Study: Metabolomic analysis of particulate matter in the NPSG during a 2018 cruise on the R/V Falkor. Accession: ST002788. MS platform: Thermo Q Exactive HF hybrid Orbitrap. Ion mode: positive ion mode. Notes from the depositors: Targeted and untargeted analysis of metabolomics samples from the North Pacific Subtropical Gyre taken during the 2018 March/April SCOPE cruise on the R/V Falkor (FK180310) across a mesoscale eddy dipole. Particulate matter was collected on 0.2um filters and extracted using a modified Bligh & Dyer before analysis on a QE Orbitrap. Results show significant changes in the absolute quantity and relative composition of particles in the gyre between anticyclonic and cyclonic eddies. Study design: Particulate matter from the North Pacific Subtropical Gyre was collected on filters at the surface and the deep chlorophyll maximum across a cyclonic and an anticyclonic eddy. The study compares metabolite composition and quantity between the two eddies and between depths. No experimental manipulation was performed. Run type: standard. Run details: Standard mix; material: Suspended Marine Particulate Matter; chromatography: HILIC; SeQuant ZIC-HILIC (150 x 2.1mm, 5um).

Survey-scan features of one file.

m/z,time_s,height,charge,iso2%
196.961,1155,4.7e4,-,-
95.049,1156,8.9e4,-,-
152.047,1158,5.1e4,-,-
95.546,1158,3.9e4,-,-
348.202,1159,3.7e4,-,-
85.065,1159,3.4e4,-,-
95.050,1162,1.2e5,-,-
73.077,1164,3.7e4,-,-
307.956,1167,3.7e4,-,-
142.123,1167,3.6e4,-,-
222.170,1168,3.9e4,-,-
112.087,1170,3.7e4,-,-
104.908,1173,6.2e4,-,-
392.228,1173,3.4e4,-,-
122.970,1176,4.2e4,-,-
166.098,1177,3.7e4,-,-
274.274,1183,3.8e4,-,-
236.953,1184,1.7e5,-,-
274.165,1188,3.4e4,-,-
122.970,1189,5.0e4,-,-
140.017,1190,3.7e4,-,-
187.945,1191,4.3e4,-,-
195.974,1194,9.1e4,-,-
122.970,1194,5.6e4,-,-
328.904,1194,5.0e4,-,-
245.969,1194,3.7e4,-,-
112.087,1194,3.4e4,-,-
350.899,1195,4.4e4,-,-
369.898,1195,4.1e4,-,-
285.928,1196,3.4e4,-,-
226.936,1199,1.1e5,-,-
303.926,1199,5.1e4,-,-
292.908,1200,5.2e4,-,-
288.924,1200,3.9e4,-,-
255.123,1203,3.5e4,-,-
370.895,1204,3.7e4,-,-
115.095,1205,4.4e4,-,-
180.102,1205,3.6e4,-,-
304.922,1205,5.2e4,-,-
247.166,1205,3.9e4,-,-
